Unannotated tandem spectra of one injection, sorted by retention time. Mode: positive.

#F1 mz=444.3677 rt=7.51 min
| peak_mz | RelativeIntensity [%] |
| :-: | :-: |
| 267.268 | 8 |
| 143.070 | 67 |
| 137.133 | 5 |
| 125.060 | 100 |
| 123.117 | 10 |
| 115.076 | 7 |
| 113.060 | 4 |
| 111.117 | 8 |
| 109.101 | 16 |

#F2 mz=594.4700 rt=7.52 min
| peak_mz | RelativeIntensity [%] |
| :-: | :-: |
| 397.382 | 100 |
| 261.257 | 10 |
| 257.225 | 10 |
| 243.210 | 11 |
| 229.195 | 9 |
| 217.194 | 10 |
| 215.179 | 11 |
| 203.179 | 12 |
| 189.164 | 14 |
| 175.148 | 22 |
| 161.132 | 36 |
| 149.132 | 19 |
| 147.117 | 40 |
| 135.117 | 25 |
| 123.117 | 9 |
| 121.101 | 10 |
| 109.101 | 20 |
| 107.086 | 9 |

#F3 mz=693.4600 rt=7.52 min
| peak_mz | RelativeIntensity [%] |
| :-: | :-: |
| 505.349 | 100 |
| 483.368 | 14 |
| 437.214 | 30 |
| 249.109 | 10 |
| 227.128 | 24 |
| 211.094 | 42 |
| 193.087 | 4 |
| 189.112 | 10 |
| 171.105 | 3 |
| 125.099 | 6 |

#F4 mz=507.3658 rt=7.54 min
| peak_mz | RelativeIntensity [%] |
| :-: | :-: |
| 507.365 | 100 |
| 335.258 | 1 |
| 313.273 | 14 |
| 251.125 | 7 |
| 229.143 | 2 |
| 195.099 | 35 |
| 109.101 | 3 |
| 107.086 | 1 |

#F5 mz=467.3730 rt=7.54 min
| peak_mz | RelativeIntensity [%] |
| :-: | :-: |
| 467.371 | 22 |
| 239.237 | 4 |
| 173.117 | 15 |
| 155.107 | 8 |
| 137.096 | 6 |
| 123.117 | 9 |
| 119.086 | 9 |
| 111.081 | 4 |
| 109.101 | 100 |

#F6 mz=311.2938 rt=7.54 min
| peak_mz | RelativeIntensity [%] |
| :-: | :-: |
| 275.273 | 34 |
| 237.111 | 39 |
| 209.117 | 62 |
| 177.164 | 32 |
| 163.148 | 56 |
| 161.096 | 44 |
| 153.127 | 34 |
| 149.132 | 75 |
| 139.112 | 51 |
| 135.117 | 100 |
| 135.044 | 33 |
| 125.096 | 50 |
| 123.117 | 31 |
| 121.101 | 92 |
| 111.117 | 47 |
| 111.081 | 42 |
| 109.101 | 69 |
| 107.086 | 58 |

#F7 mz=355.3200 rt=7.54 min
| peak_mz | RelativeIntensity [%] |
| :-: | :-: |
| 309.314 | 100 |
| 308.899 | 35 |
| 285.009 | 22 |
| 245.226 | 24 |
| 161.132 | 25 |
| 155.143 | 24 |
| 147.117 | 13 |
| 141.127 | 65 |
| 137.132 | 12 |
| 135.117 | 12 |
| 133.101 | 26 |
| 125.132 | 12 |
| 123.117 | 66 |
| 121.101 | 22 |
| 119.086 | 13 |
| 111.117 | 35 |
| 109.101 | 99 |
| 107.086 | 11 |

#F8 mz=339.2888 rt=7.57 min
| peak_mz | RelativeIntensity [%] |
| :-: | :-: |
| 339.291 | 100 |
| 265.252 | 16 |
| 247.243 | 12 |
| 177.164 | 7 |
| 163.148 | 11 |
| 153.127 | 4 |
| 151.148 | 4 |
| 149.132 | 29 |
| 139.112 | 8 |
| 137.133 | 8 |
| 135.117 | 54 |
| 125.096 | 10 |
| 123.117 | 21 |
| 121.101 | 62 |
| 111.117 | 26 |
| 111.081 | 14 |
| 109.101 | 50 |
| 107.086 | 32 |

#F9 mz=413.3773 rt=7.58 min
| peak_mz | RelativeIntensity [%] |
| :-: | :-: |
| 413.378 | 22 |
| 395.367 | 100 |
| 255.210 | 29 |
| 213.163 | 29 |
| 201.163 | 18 |
| 199.148 | 25 |
| 187.148 | 20 |
| 177.127 | 20 |
| 173.132 | 36 |
| 161.132 | 45 |
| 159.117 | 86 |
| 149.132 | 15 |
| 147.117 | 30 |
| 145.101 | 23 |
| 135.117 | 18 |
| 133.101 | 22 |
| 109.101 | 21 |
| 105.070 | 16 |

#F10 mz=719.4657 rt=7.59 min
| peak_mz | RelativeIntensity [%] |
| :-: | :-: |
| 719.469 | 100 |
| 531.365 | 47 |
| 509.383 | 5 |
| 437.214 | 21 |
| 249.109 | 4 |
| 227.127 | 13 |
| 211.094 | 22 |
| 193.084 | 2 |
| 189.112 | 5 |
| 171.102 | 2 |
| 125.096 | 4 |

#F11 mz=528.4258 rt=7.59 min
| peak_mz | RelativeIntensity [%] |
| :-: | :-: |
| 493.388 | 35 |
| 339.289 | 100 |
| 313.274 | 7 |
| 265.252 | 8 |
| 247.242 | 5 |
| 229.143 | 76 |
| 173.117 | 30 |
| 155.106 | 19 |
| 153.127 | 5 |
| 149.132 | 5 |
| 137.096 | 5 |
| 135.117 | 11 |
| 121.101 | 9 |
| 119.086 | 6 |
| 111.117 | 4 |
| 111.081 | 3 |
| 109.101 | 62 |
| 107.086 | 3 |

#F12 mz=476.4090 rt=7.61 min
| peak_mz | RelativeIntensity [%] |
| :-: | :-: |
| 191.180 | 23 |
| 189.163 | 22 |
| 187.148 | 18 |
| 175.148 | 19 |
| 161.132 | 34 |
| 159.117 | 25 |
| 149.132 | 33 |
| 147.117 | 44 |
| 145.101 | 25 |
| 137.133 | 19 |
| 135.117 | 96 |
| 133.101 | 40 |
| 123.117 | 38 |
| 121.101 | 64 |
| 119.086 | 49 |
| 109.101 | 98 |
| 107.086 | 100 |
| 105.070 | 39 |

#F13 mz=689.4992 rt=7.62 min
| peak_mz | RelativeIntensity [%] |
| :-: | :-: |
| 689.495 | 100 |
| 671.484 | 3 |
| 601.406 | 7 |
| 589.405 | 4 |
| 573.369 | 2 |
| 561.380 | 2 |
| 559.358 | 4 |
| 549.379 | 3 |
| 407.241 | 11 |
| 393.261 | 2 |
| 391.244 | 3 |
| 351.214 | 31 |
| 339.288 | 3 |
| 335.219 | 4 |
| 321.241 | 2 |
| 251.125 | 2 |
| 227.128 | 2 |
| 211.057 | 2 |

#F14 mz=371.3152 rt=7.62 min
| peak_mz | RelativeIntensity [%] |
| :-: | :-: |
| 147.065 | 42 |
| 129.055 | 100 |
| 111.044 | 82 |
| 101.060 | 55 |

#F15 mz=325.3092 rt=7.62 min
| peak_mz | RelativeIntensity [%] |
| :-: | :-: |
| 191.180 | 30 |
| 181.159 | 26 |
| 177.164 | 51 |
| 167.143 | 43 |
| 163.148 | 72 |
| 153.127 | 59 |
| 149.132 | 100 |
| 139.112 | 75 |
| 135.117 | 93 |
| 129.091 | 37 |
| 125.096 | 62 |
| 123.117 | 38 |
| 121.101 | 68 |
| 115.076 | 44 |
| 111.117 | 33 |
| 111.081 | 55 |
| 109.101 | 63 |
| 107.086 | 64 |

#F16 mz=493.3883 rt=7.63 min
| peak_mz | RelativeIntensity [%] |
| :-: | :-: |
| 493.391 | 12 |
| 265.252 | 5 |
| 173.117 | 17 |
| 155.106 | 10 |
| 149.132 | 6 |
| 137.096 | 6 |
| 135.117 | 13 |
| 123.117 | 6 |
| 121.101 | 16 |
| 119.086 | 9 |
| 111.117 | 5 |
| 111.081 | 5 |
| 109.101 | 100 |
| 107.086 | 6 |

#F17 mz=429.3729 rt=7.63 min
| peak_mz | RelativeIntensity [%] |
| :-: | :-: |
| 429.371 | 90 |
| 411.362 | 100 |
| 393.351 | 59 |
| 271.205 | 17 |
| 257.189 | 14 |
| 253.195 | 21 |
| 229.159 | 14 |
| 199.148 | 15 |
| 177.127 | 29 |
| 159.117 | 19 |
| 147.117 | 15 |
| 145.101 | 14 |
| 135.117 | 17 |
| 133.101 | 13 |
| 123.117 | 15 |
| 111.117 | 15 |
| 109.101 | 21 |
| 107.086 | 17 |

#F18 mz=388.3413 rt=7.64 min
| peak_mz | RelativeIntensity [%] |
| :-: | :-: |
| 147.065 | 54 |
| 129.055 | 100 |
| 111.044 | 59 |
| 101.060 | 36 |

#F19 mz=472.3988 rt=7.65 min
| peak_mz | RelativeIntensity [%] |
| :-: | :-: |
| 153.091 | 75 |
| 123.117 | 5 |
| 113.060 | 22 |
| 111.081 | 100 |
| 109.101 | 6 |

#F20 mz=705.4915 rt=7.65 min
| peak_mz | RelativeIntensity [%] |
| :-: | :-: |
| 705.487 | 100 |
| 687.477 | 4 |
| 659.445 | 15 |
| 631.414 | 4 |
| 617.402 | 16 |
| 587.390 | 5 |
| 575.384 | 3 |
| 533.376 | 5 |
| 433.291 | 11 |
| 423.233 | 4 |
| 393.264 | 3 |
| 367.208 | 9 |
| 349.199 | 4 |
| 335.219 | 4 |
| 267.120 | 4 |
| 209.079 | 3 |
| 184.073 | 25 |
| 109.101 | 5 |

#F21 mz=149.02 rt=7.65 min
| peak_mz | RelativeIntensity [%] |
| :-: | :-: |
| 149.023 | 100 |
| 121.040 | 2 |
| 121.029 | 16 |
| 111.044 | 1 |
| 105.034 | 10 |

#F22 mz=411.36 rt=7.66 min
| peak_mz | RelativeIntensity [%] |
| :-: | :-: |
| 411.362 | 100 |
| 393.352 | 46 |
| 253.195 | 9 |
| 199.148 | 9 |
| 175.111 | 10 |
| 171.080 | 9 |
| 161.132 | 9 |
| 159.117 | 16 |
| 157.101 | 15 |
| 149.133 | 13 |
| 147.117 | 9 |
| 135.117 | 14 |
| 133.101 | 14 |
| 123.117 | 12 |
| 121.101 | 12 |
| 111.117 | 11 |
| 109.101 | 39 |
| 107.086 | 11 |

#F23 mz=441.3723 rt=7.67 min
| peak_mz | RelativeIntensity [%] |
| :-: | :-: |
| 423.362 | 69 |
| 405.351 | 39 |
| 231.210 | 39 |
| 205.195 | 35 |
| 203.179 | 28 |
| 201.163 | 27 |
| 189.164 | 25 |
| 175.148 | 28 |
| 161.132 | 29 |
| 149.132 | 36 |
| 147.117 | 34 |
| 137.132 | 26 |
| 135.117 | 50 |
| 133.101 | 32 |
| 123.117 | 38 |
| 121.101 | 57 |
| 109.101 | 100 |
| 107.086 | 46 |

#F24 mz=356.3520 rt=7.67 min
| peak_mz | RelativeIntensity [%] |
| :-: | :-: |
| 356.351 | 38 |
| 338.341 | 54 |
| 321.315 | 21 |
| 303.305 | 29 |
| 163.148 | 20 |
| 149.132 | 49 |
| 135.117 | 69 |
| 128.108 | 33 |
| 125.133 | 21 |
| 125.096 | 29 |
| 123.117 | 27 |
| 121.101 | 59 |
| 114.091 | 49 |
| 111.117 | 100 |
| 111.081 | 44 |
| 109.101 | 66 |
| 107.086 | 28 |
| 100.076 | 41 |

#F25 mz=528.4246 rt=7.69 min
| peak_mz | RelativeIntensity [%] |
| :-: | :-: |
| 528.423 | 15 |
| 493.389 | 75 |
| 339.289 | 100 |
| 313.273 | 35 |
| 255.160 | 22 |
| 229.143 | 91 |
| 209.117 | 36 |
| 191.106 | 34 |
| 173.117 | 40 |
| 163.111 | 18 |
| 162.076 | 13 |
| 155.106 | 23 |
| 144.065 | 17 |
| 135.117 | 41 |
| 121.101 | 19 |
| 109.101 | 85 |
| 107.086 | 17 |
| 101.060 | 17 |

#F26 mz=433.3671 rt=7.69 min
| peak_mz | RelativeIntensity [%] |
| :-: | :-: |
| 415.357 | 100 |
| 379.334 | 36 |
| 275.200 | 61 |
| 261.184 | 87 |
| 233.153 | 56 |
| 221.154 | 73 |
| 207.138 | 87 |
| 179.106 | 40 |
| 153.090 | 32 |
| 149.132 | 36 |
| 147.117 | 51 |
| 135.117 | 34 |
| 123.117 | 42 |
| 121.101 | 31 |
| 119.086 | 32 |
| 111.117 | 40 |
| 109.101 | 51 |
| 107.086 | 39 |

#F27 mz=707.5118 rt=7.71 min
| peak_mz | RelativeIntensity [%] |
| :-: | :-: |
| 661.464 | 28 |
| 651.334 | 100 |
| 633.325 | 21 |
| 605.326 | 24 |
| 603.385 | 34 |
| 595.277 | 20 |
| 591.385 | 37 |
| 577.262 | 47 |
| 573.375 | 35 |
| 505.275 | 26 |
| 475.266 | 64 |
| 461.249 | 38 |
| 437.253 | 19 |
| 349.162 | 30 |
| 277.141 | 35 |
| 221.114 | 26 |
| 211.058 | 22 |
| 209.115 | 29 |

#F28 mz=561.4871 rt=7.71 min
| peak_mz | RelativeIntensity [%] |
| :-: | :-: |
| 263.236 | 15 |
| 245.225 | 25 |
| 175.148 | 39 |
| 161.132 | 73 |
| 149.132 | 40 |
| 147.116 | 59 |
| 139.112 | 16 |
| 137.132 | 29 |
| 137.096 | 16 |
| 135.117 | 49 |
| 133.101 | 77 |
| 123.117 | 43 |
| 121.101 | 66 |
| 119.085 | 59 |
| 111.117 | 52 |
| 109.101 | 100 |
| 107.086 | 45 |
| 105.070 | 29 |

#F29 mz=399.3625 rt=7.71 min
| peak_mz | RelativeIntensity [%] |
| :-: | :-: |
| 399.362 | 20 |
| 381.352 | 100 |
| 213.164 | 30 |
| 201.163 | 18 |
| 173.132 | 22 |
| 161.132 | 34 |
| 159.117 | 56 |
| 149.133 | 24 |
| 147.117 | 34 |
| 145.101 | 41 |
| 135.117 | 34 |
| 133.101 | 34 |
| 125.096 | 21 |
| 123.117 | 35 |
| 121.101 | 34 |
| 109.101 | 67 |
| 107.086 | 30 |
| 105.070 | 23 |

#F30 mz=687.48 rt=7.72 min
| peak_mz | RelativeIntensity [%] |
| :-: | :-: |
| 687.479 | 93 |
| 669.472 | 6 |
| 599.390 | 19 |
| 571.360 | 11 |
| 557.344 | 13 |
| 447.271 | 6 |
| 445.255 | 9 |
| 405.225 | 11 |
| 349.198 | 25 |
| 319.225 | 9 |
| 315.033 | 19 |
| 297.024 | 100 |
| 269.029 | 10 |
| 251.018 | 12 |
| 225.039 | 34 |
| 207.028 | 8 |
| 179.034 | 7 |
| 109.102 | 7 |

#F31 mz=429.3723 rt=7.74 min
| peak_mz | RelativeIntensity [%] |
| :-: | :-: |
| 429.372 | 100 |
| 411.361 | 33 |
| 393.351 | 16 |
| 271.205 | 5 |
| 253.194 | 5 |
| 229.158 | 5 |
| 175.111 | 13 |
| 159.117 | 7 |
| 157.101 | 5 |
| 149.096 | 4 |
| 147.117 | 5 |
| 145.101 | 4 |
| 135.117 | 5 |
| 133.101 | 4 |
| 123.117 | 5 |
| 121.101 | 4 |
| 109.101 | 7 |
| 107.086 | 4 |

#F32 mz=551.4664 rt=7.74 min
| peak_mz | RelativeIntensity [%] |
| :-: | :-: |
| 295.226 | 38 |
| 277.216 | 100 |
| 189.112 | 20 |
| 177.127 | 17 |
| 165.127 | 30 |
| 161.132 | 21 |
| 151.111 | 27 |
| 149.132 | 22 |
| 147.117 | 27 |
| 135.117 | 19 |
| 133.101 | 26 |
| 125.096 | 35 |
| 123.117 | 27 |
| 121.101 | 24 |
| 119.086 | 17 |
| 111.081 | 31 |
| 109.101 | 54 |
| 107.086 | 28 |

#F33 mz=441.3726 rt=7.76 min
| peak_mz | RelativeIntensity [%] |
| :-: | :-: |
| 441.371 | 100 |
| 423.365 | 41 |
| 287.236 | 26 |
| 203.179 | 28 |
| 191.179 | 24 |
| 189.164 | 25 |
| 175.148 | 21 |
| 149.132 | 32 |
| 147.117 | 23 |
| 143.070 | 42 |
| 135.117 | 37 |
| 133.101 | 31 |
| 125.060 | 91 |
| 123.117 | 42 |
| 121.101 | 44 |
| 119.085 | 24 |
| 109.101 | 81 |
| 107.086 | 29 |

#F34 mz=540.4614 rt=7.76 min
| peak_mz | RelativeIntensity [%] |
| :-: | :-: |
| 540.463 | 38 |
| 522.451 | 60 |
| 504.439 | 8 |
| 384.382 | 4 |
| 174.112 | 34 |
| 156.102 | 78 |
| 139.075 | 20 |
| 138.091 | 100 |
| 126.091 | 23 |
| 121.065 | 13 |
| 120.081 | 8 |
| 111.081 | 4 |
| 110.097 | 12 |

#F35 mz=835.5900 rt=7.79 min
| peak_mz | RelativeIntensity [%] |
| :-: | :-: |
| 835.589 | 100 |
| 817.579 | 4 |
| 677.463 | 2 |
| 647.485 | 32 |
| 579.350 | 20 |
| 505.349 | 11 |
| 483.366 | 1 |
| 353.229 | 24 |
| 335.219 | 2 |
| 227.127 | 4 |
| 211.094 | 3 |
| 189.112 | 1 |
| 109.102 | 1 |

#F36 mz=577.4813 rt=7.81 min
| peak_mz | RelativeIntensity [%] |
| :-: | :-: |
| 279.232 | 37 |
| 277.216 | 93 |
| 233.226 | 34 |
| 165.128 | 32 |
| 161.133 | 38 |
| 153.127 | 29 |
| 149.133 | 60 |
| 149.096 | 33 |
| 147.117 | 48 |
| 135.116 | 84 |
| 133.101 | 46 |
| 125.097 | 47 |
| 123.117 | 53 |
| 121.101 | 92 |
| 119.086 | 33 |
| 111.081 | 35 |
| 109.101 | 100 |
| 107.086 | 74 |

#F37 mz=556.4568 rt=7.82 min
| peak_mz | RelativeIntensity [%] |
| :-: | :-: |
| 556.451 | 18 |
| 538.449 | 25 |
| 520.438 | 6 |
| 209.118 | 5 |
| 190.107 | 17 |
| 172.097 | 64 |
| 167.107 | 4 |
| 155.070 | 5 |
| 154.086 | 100 |
| 153.092 | 6 |
| 142.086 | 31 |
| 137.060 | 23 |
| 136.076 | 23 |
| 124.076 | 4 |
| 119.086 | 4 |
| 111.081 | 8 |
| 109.101 | 6 |
| 109.065 | 6 |

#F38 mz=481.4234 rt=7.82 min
| peak_mz | RelativeIntensity [%] |
| :-: | :-: |
| 463.413 | 23 |
| 245.226 | 28 |
| 175.148 | 26 |
| 161.132 | 29 |
| 149.132 | 24 |
| 147.117 | 36 |
| 137.132 | 21 |
| 135.117 | 24 |
| 133.101 | 43 |
| 125.096 | 18 |
| 123.117 | 45 |
| 123.081 | 17 |
| 121.101 | 42 |
| 119.086 | 33 |
| 111.117 | 30 |
| 109.101 | 100 |
| 107.086 | 27 |
| 105.070 | 23 |

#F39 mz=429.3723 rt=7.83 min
| peak_mz | RelativeIntensity [%] |
| :-: | :-: |
| 429.372 | 100 |
| 411.361 | 30 |
| 393.351 | 15 |
| 253.195 | 4 |
| 201.127 | 3 |
| 177.127 | 3 |
| 175.112 | 8 |
| 163.148 | 4 |
| 163.112 | 4 |
| 159.117 | 7 |
| 157.101 | 3 |
| 149.132 | 3 |
| 147.117 | 4 |
| 135.117 | 5 |
| 123.117 | 4 |
| 121.101 | 4 |
| 109.101 | 6 |
| 107.086 | 4 |

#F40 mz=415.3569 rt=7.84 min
| peak_mz | RelativeIntensity [%] |
| :-: | :-: |
| 415.356 | 45 |
| 397.345 | 47 |
| 379.337 | 22 |
| 369.351 | 40 |
| 257.190 | 19 |
| 239.179 | 17 |
| 175.112 | 18 |
| 163.148 | 19 |
| 159.117 | 18 |
| 149.133 | 23 |
| 147.117 | 23 |
| 135.117 | 30 |
| 133.101 | 31 |
| 123.117 | 17 |
| 121.101 | 24 |
| 109.101 | 29 |
| 107.086 | 100 |
| 105.070 | 18 |

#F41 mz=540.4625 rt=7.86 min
| peak_mz | RelativeIntensity [%] |
| :-: | :-: |
| 540.464 | 31 |
| 522.451 | 52 |
| 504.440 | 7 |
| 486.430 | 3 |
| 378.371 | 3 |
| 174.112 | 29 |
| 156.102 | 71 |
| 139.075 | 17 |
| 138.091 | 100 |
| 126.091 | 22 |
| 121.065 | 10 |
| 120.081 | 8 |
| 111.081 | 6 |
| 110.097 | 9 |

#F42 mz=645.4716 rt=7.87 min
| peak_mz | RelativeIntensity [%] |
| :-: | :-: |
| 645.469 | 100 |
| 391.244 | 4 |
| 389.231 | 5 |
| 339.288 | 12 |
| 335.219 | 11 |
| 333.203 | 9 |
| 319.224 | 2 |
| 313.273 | 5 |
| 289.179 | 48 |
| 271.169 | 6 |
| 261.185 | 5 |
| 233.153 | 6 |
| 205.159 | 4 |
| 189.127 | 4 |
| 161.133 | 2 |
| 145.101 | 2 |
| 133.102 | 2 |
| 109.101 | 7 |

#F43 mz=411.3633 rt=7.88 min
| peak_mz | RelativeIntensity [%] |
| :-: | :-: |
| 411.362 | 100 |
| 393.351 | 66 |
| 253.194 | 16 |
| 175.112 | 26 |
| 173.133 | 19 |
| 161.132 | 16 |
| 159.117 | 32 |
| 157.101 | 29 |
| 147.117 | 25 |
| 145.101 | 20 |
| 135.117 | 17 |
| 133.101 | 15 |
| 123.117 | 20 |
| 121.101 | 15 |
| 111.117 | 16 |
| 109.101 | 39 |
| 107.086 | 17 |
| 105.070 | 15 |

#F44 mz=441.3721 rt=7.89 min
| peak_mz | RelativeIntensity [%] |
| :-: | :-: |
| 441.371 | 34 |
| 423.362 | 100 |
| 245.227 | 32 |
| 231.210 | 26 |
| 221.190 | 43 |
| 217.195 | 51 |
| 205.159 | 42 |
| 203.179 | 68 |
| 163.148 | 28 |
| 161.132 | 31 |
| 149.133 | 33 |
| 147.117 | 29 |
| 135.117 | 36 |
| 133.101 | 30 |
| 123.117 | 33 |
| 121.101 | 51 |
| 109.101 | 76 |
| 107.086 | 47 |

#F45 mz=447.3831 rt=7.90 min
| peak_mz | RelativeIntensity [%] |
| :-: | :-: |
| 411.362 | 35 |
| 393.351 | 100 |
| 253.195 | 18 |
| 239.180 | 18 |
| 189.127 | 15 |
| 175.112 | 17 |
| 173.132 | 17 |
| 171.116 | 15 |
| 159.117 | 37 |
| 157.101 | 34 |
| 147.117 | 17 |
| 145.101 | 22 |
| 137.133 | 9 |
| 135.117 | 17 |
| 133.101 | 24 |
| 121.101 | 22 |
| 111.117 | 10 |
| 109.102 | 24 |

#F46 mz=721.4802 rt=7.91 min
| peak_mz | RelativeIntensity [%] |
| :-: | :-: |
| 721.485 | 100 |
| 533.381 | 40 |
| 511.396 | 4 |
| 437.214 | 22 |
| 249.110 | 4 |
| 227.128 | 12 |
| 211.094 | 19 |
| 189.112 | 5 |
| 125.096 | 4 |

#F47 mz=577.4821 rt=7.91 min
| peak_mz | RelativeIntensity [%] |
| :-: | :-: |
| 321.241 | 64 |
| 293.211 | 41 |
| 277.217 | 98 |
| 265.253 | 39 |
| 177.128 | 48 |
| 161.132 | 42 |
| 151.111 | 36 |
| 149.132 | 78 |
| 147.117 | 37 |
| 137.096 | 39 |
| 135.117 | 77 |
| 133.101 | 53 |
| 125.096 | 57 |
| 121.101 | 100 |
| 119.085 | 39 |
| 111.081 | 35 |
| 109.101 | 88 |
| 107.086 | 77 |

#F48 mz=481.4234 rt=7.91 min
| peak_mz | RelativeIntensity [%] |
| :-: | :-: |
| 463.414 | 13 |
| 445.404 | 19 |
| 245.226 | 15 |
| 163.149 | 15 |
| 161.132 | 48 |
| 151.111 | 15 |
| 149.133 | 15 |
| 147.117 | 16 |
| 137.096 | 13 |
| 135.117 | 56 |
| 133.101 | 55 |
| 123.117 | 50 |
| 121.101 | 54 |
| 119.086 | 37 |
| 111.117 | 30 |
| 109.101 | 100 |
| 107.086 | 38 |
| 105.070 | 19 |

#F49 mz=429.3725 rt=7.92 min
| peak_mz | RelativeIntensity [%] |
| :-: | :-: |
| 429.372 | 68 |
| 411.361 | 100 |
| 393.351 | 71 |
| 253.194 | 24 |
| 211.148 | 17 |
| 175.112 | 24 |
| 159.117 | 28 |
| 157.101 | 28 |
| 147.117 | 22 |
| 145.101 | 18 |
| 135.117 | 20 |
| 133.101 | 18 |
| 127.075 | 43 |
| 123.117 | 18 |
| 121.101 | 21 |
| 111.117 | 19 |
| 109.101 | 37 |
| 107.086 | 20 |

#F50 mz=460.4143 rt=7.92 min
| peak_mz | RelativeIntensity [%] |
| :-: | :-: |
| 203.179 | 16 |
| 187.096 | 17 |
| 175.148 | 25 |
| 173.132 | 15 |
| 161.132 | 28 |
| 159.117 | 24 |
| 149.132 | 52 |
| 147.117 | 45 |
| 145.101 | 15 |
| 137.132 | 28 |
| 135.117 | 88 |
| 133.101 | 44 |
| 123.117 | 48 |
| 121.101 | 87 |
| 119.086 | 45 |
| 109.101 | 100 |
| 107.086 | 99 |
| 105.070 | 25 |

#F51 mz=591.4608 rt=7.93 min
| peak_mz | RelativeIntensity [%] |
| :-: | :-: |
| 591.463 | 100 |
| 411.360 | 7 |
| 335.219 | 82 |
| 321.240 | 4 |
| 317.208 | 4 |
| 235.130 | 6 |
| 195.099 | 53 |
| 109.102 | 5 |

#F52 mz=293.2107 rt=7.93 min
| peak_mz | RelativeIntensity [%] |
| :-: | :-: |
| 293.211 | 52 |
| 275.201 | 30 |
| 223.132 | 38 |
| 205.123 | 9 |
| 177.127 | 20 |
| 165.127 | 9 |
| 163.112 | 55 |
| 159.117 | 11 |
| 151.112 | 100 |
| 149.096 | 29 |
| 145.101 | 13 |
| 133.101 | 9 |
| 123.081 | 10 |
| 121.101 | 9 |
| 119.086 | 12 |
| 111.081 | 9 |
| 109.101 | 11 |
| 107.086 | 11 |

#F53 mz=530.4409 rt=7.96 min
| peak_mz | RelativeIntensity [%] |
| :-: | :-: |
| 495.404 | 39 |
| 341.305 | 100 |
| 267.268 | 3 |
| 229.143 | 74 |
| 173.117 | 35 |
| 155.107 | 19 |
| 146.117 | 5 |
| 137.133 | 3 |
| 137.096 | 6 |
| 128.107 | 7 |
| 123.117 | 5 |
| 119.086 | 8 |
| 111.117 | 4 |
| 111.081 | 5 |
| 109.101 | 69 |

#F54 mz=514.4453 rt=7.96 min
| peak_mz | RelativeIntensity [%] |
| :-: | :-: |
| 279.232 | 58 |
| 261.221 | 15 |
| 251.237 | 26 |
| 243.211 | 7 |
| 233.226 | 10 |
| 183.138 | 100 |
| 169.158 | 8 |
| 153.127 | 16 |
| 149.133 | 6 |
| 141.127 | 14 |
| 135.117 | 10 |
| 123.117 | 9 |
| 121.102 | 12 |
| 109.101 | 12 |

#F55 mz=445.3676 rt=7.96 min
| peak_mz | RelativeIntensity [%] |
| :-: | :-: |
| 428.365 | 100 |
| 427.357 | 36 |
| 417.371 | 48 |
| 413.341 | 10 |
| 403.355 | 19 |
| 399.364 | 16 |
| 385.344 | 33 |
| 381.350 | 31 |
| 207.139 | 21 |
| 193.122 | 17 |
| 175.112 | 18 |
| 165.091 | 16 |
| 159.117 | 10 |
| 147.117 | 10 |
| 137.060 | 35 |
| 135.081 | 15 |
| 111.117 | 10 |
| 109.101 | 22 |

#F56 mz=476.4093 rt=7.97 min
| peak_mz | RelativeIntensity [%] |
| :-: | :-: |
| 347.177 | 18 |
| 171.138 | 18 |
| 159.117 | 8 |
| 149.132 | 13 |
| 149.060 | 4 |
| 147.117 | 14 |
| 145.101 | 4 |
| 143.106 | 72 |
| 137.133 | 5 |
| 135.117 | 10 |
| 133.101 | 13 |
| 125.096 | 100 |
| 123.117 | 10 |
| 121.101 | 22 |
| 119.086 | 9 |
| 109.101 | 25 |
| 107.086 | 83 |
| 105.070 | 9 |

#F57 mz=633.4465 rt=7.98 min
| peak_mz | RelativeIntensity [%] |
| :-: | :-: |
| 633.447 | 100 |
| 445.343 | 15 |
| 339.290 | 2 |
| 321.240 | 2 |
| 211.094 | 46 |
| 135.117 | 2 |
| 121.101 | 1 |
| 109.101 | 2 |
| 107.086 | 1 |

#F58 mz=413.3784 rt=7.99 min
| peak_mz | RelativeIntensity [%] |
| :-: | :-: |
| 413.381 | 16 |
| 395.368 | 58 |
| 385.346 | 25 |
| 301.140 | 18 |
| 213.164 | 17 |
| 173.133 | 19 |
| 161.133 | 18 |
| 159.117 | 46 |
| 147.116 | 17 |
| 135.117 | 20 |
| 133.101 | 20 |
| 123.081 | 100 |
| 121.101 | 22 |
| 121.065 | 22 |
| 111.117 | 14 |
| 109.101 | 28 |
| 107.086 | 16 |
| 105.070 | 15 |

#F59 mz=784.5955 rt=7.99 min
| peak_mz | RelativeIntensity [%] |
| :-: | :-: |
| 784.603 | 17 |
| 586.517 | 6 |
| 420.383 | 11 |
| 294.243 | 13 |
| 277.216 | 6 |
| 276.232 | 31 |
| 264.231 | 9 |
| 259.205 | 10 |
| 247.205 | 5 |
| 219.174 | 5 |
| 184.073 | 100 |
| 167.143 | 18 |
| 125.096 | 4 |
| 121.101 | 5 |
| 109.102 | 5 |

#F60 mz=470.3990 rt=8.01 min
| peak_mz | RelativeIntensity [%] |
| :-: | :-: |
| 429.372 | 43 |
| 411.362 | 100 |
| 393.351 | 28 |
| 357.314 | 24 |
| 353.320 | 12 |
| 271.205 | 22 |
| 257.190 | 15 |
| 253.195 | 11 |
| 229.159 | 19 |
| 217.159 | 20 |
| 203.143 | 13 |
| 175.112 | 24 |
| 159.117 | 13 |
| 149.096 | 11 |
| 147.117 | 10 |
| 145.101 | 11 |
| 111.117 | 14 |
| 109.101 | 14 |

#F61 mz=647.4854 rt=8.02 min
| peak_mz | RelativeIntensity [%] |
| :-: | :-: |
| 647.485 | 100 |
| 629.483 | 1 |
| 601.455 | 1 |
| 537.378 | 4 |
| 535.402 | 2 |
| 391.246 | 11 |
| 339.290 | 2 |
| 335.219 | 29 |
| 321.242 | 1 |
| 313.275 | 2 |
| 309.203 | 1 |
| 293.209 | 1 |
| 225.110 | 3 |
| 133.086 | 1 |
| 121.101 | 1 |
| 119.086 | 1 |
| 109.102 | 3 |
| 107.086 | 1 |

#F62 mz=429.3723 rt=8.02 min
| peak_mz | RelativeIntensity [%] |
| :-: | :-: |
| 429.371 | 33 |
| 411.362 | 100 |
| 393.350 | 37 |
| 357.316 | 28 |
| 271.206 | 25 |
| 229.159 | 30 |
| 217.159 | 24 |
| 185.132 | 24 |
| 175.112 | 50 |
| 159.117 | 33 |
| 157.101 | 26 |
| 147.117 | 38 |
| 145.101 | 29 |
| 133.101 | 28 |
| 123.117 | 28 |
| 121.101 | 25 |
| 111.117 | 24 |
| 109.101 | 32 |

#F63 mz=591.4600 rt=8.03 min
| peak_mz | RelativeIntensity [%] |
| :-: | :-: |
| 591.460 | 100 |
| 573.447 | 1 |
| 411.364 | 3 |
| 335.219 | 42 |
| 307.188 | 1 |
| 235.130 | 6 |
| 221.115 | 6 |
| 195.099 | 12 |
| 121.101 | 2 |
| 109.101 | 3 |

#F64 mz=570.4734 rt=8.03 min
| peak_mz | RelativeIntensity [%] |
| :-: | :-: |
| 552.459 | 10 |
| 535.437 | 30 |
| 279.231 | 25 |
| 279.196 | 18 |
| 257.211 | 100 |
| 251.237 | 43 |
| 183.138 | 74 |
| 169.159 | 29 |
| 154.086 | 27 |
| 153.127 | 51 |
| 141.128 | 20 |
| 135.117 | 28 |
| 133.101 | 16 |
| 123.117 | 19 |
| 121.101 | 23 |
| 119.086 | 10 |
| 109.102 | 44 |
| 107.086 | 10 |

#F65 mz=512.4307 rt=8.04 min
| peak_mz | RelativeIntensity [%] |
| :-: | :-: |
| 447.346 | 3 |
| 211.133 | 48 |
| 193.122 | 100 |
| 175.112 | 93 |
| 165.127 | 18 |
| 157.101 | 20 |
| 151.112 | 20 |
| 149.096 | 5 |
| 147.117 | 29 |
| 133.101 | 68 |
| 131.085 | 3 |
| 129.055 | 27 |
| 125.060 | 7 |
| 119.086 | 10 |
| 113.060 | 55 |
| 107.086 | 4 |
| 105.070 | 18 |
| 101.060 | 58 |

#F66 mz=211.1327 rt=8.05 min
| peak_mz | RelativeIntensity [%] |
| :-: | :-: |
| 211.132 | 15 |
| 193.122 | 43 |
| 175.112 | 61 |
| 165.127 | 14 |
| 157.101 | 30 |
| 151.112 | 17 |
| 147.117 | 34 |
| 133.101 | 100 |
| 129.054 | 13 |
| 125.060 | 12 |
| 119.086 | 21 |
| 113.060 | 95 |
| 111.081 | 8 |
| 109.065 | 8 |
| 107.086 | 9 |
| 105.070 | 34 |
| 105.034 | 8 |
| 101.060 | 61 |

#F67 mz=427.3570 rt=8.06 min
| peak_mz | RelativeIntensity [%] |
| :-: | :-: |
| 427.356 | 100 |
| 409.345 | 82 |
| 269.190 | 32 |
| 173.096 | 68 |
| 163.149 | 26 |
| 161.096 | 28 |
| 159.117 | 29 |
| 149.132 | 38 |
| 147.081 | 38 |
| 145.101 | 32 |
| 135.117 | 53 |
| 133.101 | 25 |
| 123.117 | 36 |
| 121.101 | 35 |
| 121.065 | 56 |
| 111.117 | 38 |
| 109.101 | 67 |
| 107.086 | 31 |

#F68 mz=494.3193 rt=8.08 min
| peak_mz | RelativeIntensity [%] |
| :-: | :-: |
| 421.230 | 6 |
| 365.167 | 100 |
| 309.104 | 89 |
| 253.042 | 39 |

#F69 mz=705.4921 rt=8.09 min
| peak_mz | RelativeIntensity [%] |
| :-: | :-: |
| 705.496 | 83 |
| 559.394 | 16 |
| 545.380 | 100 |
| 533.379 | 28 |
| 449.252 | 3 |
| 421.253 | 4 |
| 339.288 | 12 |
| 263.125 | 16 |
| 221.115 | 16 |
| 207.099 | 26 |
| 195.099 | 10 |
| 184.073 | 8 |
| 109.101 | 8 |

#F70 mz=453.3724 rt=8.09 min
| peak_mz | RelativeIntensity [%] |
| :-: | :-: |
| 393.351 | 53 |
| 269.226 | 13 |
| 255.210 | 19 |
| 243.210 | 31 |
| 241.195 | 14 |
| 215.179 | 26 |
| 213.164 | 24 |
| 203.179 | 31 |
| 201.164 | 21 |
| 187.148 | 14 |
| 175.148 | 17 |
| 173.132 | 14 |
| 149.132 | 14 |
| 137.132 | 100 |
| 135.117 | 12 |
| 123.117 | 38 |
| 121.101 | 13 |
| 109.101 | 36 |

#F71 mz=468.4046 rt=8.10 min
| peak_mz | RelativeIntensity [%] |
| :-: | :-: |
| 291.989 | 3 |
| 195.137 | 30 |
| 177.127 | 100 |
| 159.117 | 27 |
| 149.133 | 31 |
| 139.076 | 5 |
| 139.039 | 10 |
| 135.117 | 55 |
| 133.102 | 6 |
| 121.102 | 5 |
| 121.065 | 6 |
| 109.101 | 10 |
| 107.086 | 17 |
| 101.060 | 6 |

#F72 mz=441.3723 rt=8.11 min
| peak_mz | RelativeIntensity [%] |
| :-: | :-: |
| 441.372 | 100 |
| 303.231 | 21 |
| 271.241 | 34 |
| 257.226 | 31 |
| 245.226 | 37 |
| 231.210 | 24 |
| 175.148 | 26 |
| 161.132 | 24 |
| 149.132 | 32 |
| 147.117 | 24 |
| 137.132 | 41 |
| 135.117 | 44 |
| 133.101 | 32 |
| 123.117 | 49 |
| 121.101 | 68 |
| 119.086 | 23 |
| 109.101 | 70 |
| 107.086 | 37 |

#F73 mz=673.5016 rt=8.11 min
| peak_mz | RelativeIntensity [%] |
| :-: | :-: |
| 673.501 | 100 |
| 563.391 | 2 |
| 545.380 | 6 |
| 543.403 | 1 |
| 515.370 | 2 |
| 501.352 | 1 |
| 417.225 | 1 |
| 391.246 | 14 |
| 389.231 | 1 |
| 339.288 | 4 |
| 335.219 | 30 |
| 319.224 | 3 |
| 317.209 | 1 |
| 207.100 | 1 |

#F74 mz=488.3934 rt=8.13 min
| peak_mz | RelativeIntensity [%] |
| :-: | :-: |
| 383.315 | 62 |
| 355.284 | 16 |
| 327.252 | 58 |
| 309.277 | 4 |
| 299.221 | 79 |
| 271.190 | 100 |
| 183.174 | 26 |
| 155.143 | 46 |
| 137.132 | 4 |
| 127.112 | 59 |
| 109.101 | 27 |

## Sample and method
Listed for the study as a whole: Homo sapiens, Felis catus
Instrument: qExactive
Preparation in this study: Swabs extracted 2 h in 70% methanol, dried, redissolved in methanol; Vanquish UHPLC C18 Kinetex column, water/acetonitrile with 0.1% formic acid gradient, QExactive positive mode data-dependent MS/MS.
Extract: 70% methanol swab extract
Method: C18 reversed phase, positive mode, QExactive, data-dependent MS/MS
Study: Fermentation Festival Samples GNPS
Keywords: Fermentation
